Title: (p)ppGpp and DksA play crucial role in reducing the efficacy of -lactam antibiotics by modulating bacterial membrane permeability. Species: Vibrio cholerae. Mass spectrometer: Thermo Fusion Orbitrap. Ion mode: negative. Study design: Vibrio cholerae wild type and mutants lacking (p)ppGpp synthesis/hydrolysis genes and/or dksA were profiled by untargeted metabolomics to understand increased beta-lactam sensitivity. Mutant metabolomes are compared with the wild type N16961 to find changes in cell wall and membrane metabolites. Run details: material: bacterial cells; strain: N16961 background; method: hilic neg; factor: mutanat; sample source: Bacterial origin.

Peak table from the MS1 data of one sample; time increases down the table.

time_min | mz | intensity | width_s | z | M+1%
2.50 | 189.0339 | 2.0e4 | 7 | - | -
2.50 | 215.8864 | 1.5e4 | 9 | - | -
2.50 | 234.9760 | 1.5e4 | 39 | - | -
2.50 | 203.0561 | 7.3e3 | 28 | - | -
2.50 | 403.9040 | 5.5e3 | 16 | - | -
2.50 | 309.9156 | 5.1e3 | 20 | - | -
2.53 | 341.0394 | 5.8e4 | 21 | - | -
2.53 | 162.9569 | 5.6e4 | 11 | - | -
2.53 | 329.1104 | 5.5e4 | 11 | - | -
2.53 | 263.0191 | 4.4e4 | 11 | - | -
2.53 | 103.0399 | 4.0e4 | 9 | - | -
2.53 | 187.0014 | 2.3e4 | 7 | - | -
2.53 | 243.9681 | 1.9e4 | 9 | - | -
2.53 | 213.8893 | 1.9e4 | 11 | - | -
2.53 | 356.1213 | 1.8e4 | 9 | - | -
2.53 | 336.9516 | 1.8e4 | 11 | - | -
2.53 | 217.0120 | 1.6e4 | 7 | - | -
2.53 | 172.9857 | 1.6e4 | 7 | - | -
2.53 | 164.9538 | 1.5e4 | 7 | - | -
2.53 | 371.0500 | 1.4e4 | 9 | - | -
2.53 | 146.9829 | 1.4e4 | 9 | - | -
2.53 | 225.0629 | 1.2e4 | 9 | - | -
2.53 | 311.0987 | 1.1e4 | 11 | - | -
2.53 | 125.0009 | 1.1e4 | 7 | - | -
2.53 | 232.9756 | 1.0e4 | 35 | - | -
2.53 | 422.0722 | 7.1e3 | 25 | - | -
2.53 | 338.9489 | 5.8e3 | 9 | - | -
2.56 | 280.0364 | 4.1e4 | 28 | - | -
2.56 | 221.0667 | 4.1e4 | 27 | - | -
2.56 | 152.0352 | 3.7e4 | 195 | - | -
2.56 | 380.1042 | 1.5e4 | 20 | - | -
2.56 | 171.9468 | 1.4e4 | 12 | - | -
2.56 | 282.0332 | 1.3e4 | 25 | - | -
2.56 | 286.0683 | 1.3e4 | 23 | - | -
2.56 | 325.0923 | 7.8e3 | 34 | - | -
2.56 | 349.0558 | 6.6e3 | 7 | - | -
2.56 | 100.0038 | 5.1e3 | 12 | - | -
2.59 | 200.0565 | 5.6e4 | 25 | 1 | 11
2.59 | 417.0568 | 2.5e4 | 23 | - | -
2.59 | 176.0022 | 1.9e4 | 7 | - | -
2.59 | 420.0720 | 1.6e4 | 7 | - | -
2.59 | 140.0352 | 1.2e4 | 23 | - | -
2.59 | 259.8165 | 8.9e3 | 30 | - | -
2.59 | 277.8065 | 6.2e3 | 20 | - | -
2.59 | 280.2800 | 5.9e3 | 16 | - | -
2.62 | 309.0257 | 5.6e4 | 21 | 1 | 16
2.62 | 231.0446 | 5.2e4 | 9 | - | -
2.62 | 330.2036 | 3.9e4 | 11 | - | -
2.62 | 322.9886 | 2.2e4 | 28 | - | -
2.62 | 185.0567 | 1.9e4 | 11 | - | -
2.62 | 130.0145 | 1.7e4 | 7 | - | -
2.62 | 474.1730 | 1.1e4 | 7 | - | -
2.62 | 271.1667 | 9.0e3 | 32 | - | -
2.62 | 466.8573 | 8.2e3 | 23 | - | -
2.62 | 197.0568 | 7.0e3 | 7 | - | -
2.62 | 328.0273 | 6.6e3 | 18 | - | -
2.62 | 502.8341 | 6.6e3 | 21 | - | -
2.62 | 460.1336 | 6.3e3 | 20 | - | -
2.65 | 316.9949 | 5.7e4 | 25 | 1 | 11
2.65 | 244.0596 | 3.4e4 | 27 | - | -
2.65 | 255.8222 | 2.4e4 | 34 | - | -
2.65 | 354.9689 | 2.1e4 | 25 | - | -
2.65 | 487.1319 | 1.8e4 | 20 | - | -
2.65 | 135.0115 | 1.5e4 | 25 | - | -
2.65 | 278.9810 | 1.3e4 | 25 | - | -
2.65 | 401.2407 | 1.3e4 | 16 | - | -
2.65 | 203.0187 | 1.1e4 | 20 | - | -
2.65 | 132.0123 | 9.9e3 | 12 | - | -
2.65 | 293.0519 | 8.9e3 | 7 | - | -
2.65 | 607.9989 | 8.8e3 | 23 | - | -
2.65 | 382.9585 | 8.0e3 | 18 | - | -
2.65 | 523.1088 | 7.3e3 | 23 | - | -
2.65 | 329.0217 | 7.3e3 | 25 | - | -
2.65 | 609.9961 | 7.0e3 | 23 | - | -
2.65 | 294.9225 | 6.9e3 | 18 | - | -
2.65 | 235.9829 | 6.4e3 | 16 | - | -
2.65 | 458.8882 | 6.2e3 | 9 | - | -
2.65 | 492.9870 | 5.8e3 | 14 | - | -
2.65 | 500.8369 | 5.4e3 | 11 | - | -
2.65 | 426.9040 | 5.1e3 | 16 | - | -
2.65 | 376.9508 | 5.1e3 | 18 | - | -
2.65 | 405.9011 | 4.9e3 | 12 | - | -
2.68 | 218.9926 | 4.5e4 | 21 | - | -
2.68 | 110.0246 | 3.6e4 | 27 | - | -
2.68 | 192.9898 | 2.7e4 | 25 | - | -
2.68 | 307.0613 | 2.6e4 | 28 | - | -
2.68 | 390.9276 | 2.5e4 | 25 | - | -
2.68 | 392.9248 | 1.8e4 | 27 | - | -
2.68 | 347.0733 | 1.6e4 | 20 | - | -
2.68 | 322.1542 | 1.5e4 | 9 | - | -
2.68 | 490.9894 | 1.4e4 | 20 | - | -
2.68 | 202.9874 | 1.2e4 | 34 | - | -
2.68 | 265.1198 | 1.2e4 | 9 | - | -
2.68 | 279.0941 | 1.0e4 | 21 | - | -
2.68 | 153.0304 | 9.8e3 | 30 | - | -
2.68 | 311.0497 | 9.1e3 | 18 | - | -
2.68 | 400.9563 | 8.6e3 | 14 | - | -
2.68 | 328.0789 | 8.4e3 | 20 | - | -
2.68 | 219.0875 | 7.4e3 | 11 | - | -
2.68 | 294.0500 | 7.2e3 | 20 | - | -
2.68 | 464.8602 | 7.2e3 | 20 | - | -
2.68 | 301.0210 | 7.0e3 | 18 | - | -
2.68 | 453.0337 | 6.5e3 | 16 | - | -
2.68 | 425.0009 | 6.4e3 | 21 | - | -
2.68 | 566.9192 | 6.0e3 | 7 | - | -
2.68 | 414.9720 | 5.6e3 | 20 | - | -
2.68 | 302.9543 | 5.4e3 | 7 | - | -
2.68 | 432.7589 | 5.4e3 | 21 | - | -
2.68 | 525.0877 | 5.2e3 | 14 | - | -
2.71 | 128.9594 | 5.0e4 | 21 | - | -
2.71 | 405.0789 | 1.8e4 | 16 | - | -
2.71 | 292.9256 | 1.5e4 | 20 | - | -
2.71 | 398.0276 | 1.2e4 | 35 | - | -
2.71 | 568.1647 | 8.3e3 | 18 | - | -
2.71 | 115.9205 | 7.0e3 | 25 | - | -
2.74 | 91.0035 | 2.3e4 | 20 | - | -
2.74 | 377.0840 | 1.8e4 | 7 | - | -
2.74 | 448.0878 | 1.7e4 | 7 | - | -
2.74 | 151.0260 | 1.4e4 | 27 | - | -
2.74 | 436.9320 | 1.2e4 | 11 | - | -
2.74 | 408.0567 | 8.2e3 | 12 | - | -
2.77 | 372.0704 | 5.8e4 | 7 | - | -
2.77 | 358.0547 | 5.2e4 | 9 | - | -
2.77 | 497.8884 | 3.6e4 | 9 | - | -
2.77 | 495.8911 | 3.2e4 | 9 | - | -
2.77 | 332.0520 | 3.0e4 | 7 | - | -
2.77 | 571.8209 | 2.1e4 | 7 | - | -
2.77 | 384.0026 | 2.0e4 | 9 | - | -
2.77 | 385.9998 | 1.9e4 | 7 | - | -
2.77 | 499.8856 | 1.9e4 | 11 | - | -
2.77 | 405.9846 | 1.6e4 | 7 | - | -
2.77 | 541.1903 | 1.6e4 | 7 | - | -
2.77 | 573.8179 | 1.4e4 | 9 | - | -
2.77 | 569.8239 | 1.3e4 | 9 | - | -
2.77 | 375.0449 | 1.2e4 | 9 | - | -
2.77 | 434.9350 | 1.2e4 | 11 | - | -
2.77 | 481.9143 | 1.2e4 | 11 | - | -
2.77 | 356.0966 | 1.1e4 | 7 | - | -
2.77 | 479.9172 | 1.0e4 | 9 | - | -
2.77 | 334.0491 | 9.0e3 | 7 | - | -
2.77 | 378.1043 | 6.1e3 | 7 | - | -
2.80 | 161.0091 | 5.3e4 | 28 | - | -
2.80 | 374.0186 | 4.7e4 | 9 | - | -
2.80 | 133.0141 | 4.4e4 | 12 | - | -
2.80 | 202.0723 | 3.9e4 | 7 | - | -
2.80 | 647.7510 | 1.6e4 | 7 | - | -
2.80 | 425.9530 | 1.5e4 | 7 | - | -
2.80 | 645.7534 | 1.5e4 | 9 | - | -
2.80 | 555.8468 | 1.2e4 | 7 | - | -
2.80 | 326.2087 | 1.1e4 | 14 | - | -
2.80 | 213.0882 | 7.0e3 | 9 | - | -
2.80 | 201.0523 | 5.5e3 | 11 | - | -
2.83 | 493.2041 | 5.5e4 | 5 | - | -
2.83 | 118.9306 | 4.7e4 | 18 | - | -
2.83 | 316.1879 | 4.1e4 | 12 | - | -
2.83 | 224.0678 | 3.4e4 | 7 | - | -
2.83 | 281.0547 | 3.3e4 | 12 | - | -
2.83 | 287.0554 | 2.8e4 | 18 | - | -
2.83 | 329.0853 | 2.4e4 | 7 | - | -
2.83 | 406.6296 | 2.0e4 | 5 | - | -
2.83 | 284.0543 | 1.8e4 | 7 | - | -
2.83 | 309.0954 | 1.6e4 | 20 | - | -
2.83 | 325.0114 | 1.3e4 | 14 | - | -
2.83 | 289.0526 | 9.7e3 | 28 | - | -
2.83 | 474.2215 | 6.6e3 | 12 | - | -
2.83 | 167.8775 | 6.1e3 | 23 | - | -
2.83 | 283.7863 | 5.7e3 | 27 | - | -
2.86 | 99.0086 | 4.4e4 | 9 | - | -
2.86 | 387.2252 | 3.6e4 | 9 | - | -
2.86 | 336.1584 | 2.7e4 | 5 | - | -
2.86 | 225.0981 | 2.4e4 | 25 | - | -
2.86 | 245.0780 | 1.9e4 | 23 | - | -
2.86 | 164.0577 | 1.9e4 | 23 | - | -
2.86 | 162.0421 | 1.8e4 | 18 | - | -
2.86 | 196.0252 | 9.9e3 | 44 | - | -
2.86 | 283.0518 | 8.6e3 | 9 | - | -
2.86 | 170.0458 | 7.8e3 | 14 | - | -
2.89 | 144.0301 | 5.5e4 | 12 | - | -
2.89 | 272.1618 | 4.8e4 | 9 | - | -
2.89 | 261.1246 | 4.5e4 | 7 | - | -
2.89 | 103.0399 | 4.3e4 | 11 | - | -
2.89 | 357.2145 | 4.2e4 | 11 | - | -
2.89 | 146.0821 | 3.4e4 | 7 | - | -
2.89 | 126.0195 | 2.8e4 | 12 | - | -
2.89 | 227.1038 | 2.3e4 | 5 | - | -
2.89 | 250.9732 | 1.9e4 | 14 | - | -
2.89 | 421.1102 | 1.2e4 | 11 | - | -
2.89 | 108.0215 | 7.3e3 | 46 | - | -
2.89 | 252.9703 | 6.3e3 | 11 | - | -
2.92 | 492.2135 | 5.9e4 | 7 | - | -
2.92 | 144.0665 | 5.7e4 | 7 | - | -
2.92 | 192.0336 | 5.6e4 | 7 | 1 | 22
2.92 | 171.0298 | 5.4e4 | 7 | - | -
2.92 | 191.0561 | 4.7e4 | 16 | - | -
2.92 | 232.1191 | 4.1e4 | 7 | - | -
2.92 | 262.0392 | 3.7e4 | 9 | - | -
2.92 | 329.1832 | 3.6e4 | 9 | - | -
2.92 | 328.1880 | 3.5e4 | 9 | - | -
2.92 | 219.9785 | 3.5e4 | 7 | - | -
2.92 | 225.0882 | 3.4e4 | 7 | - | -
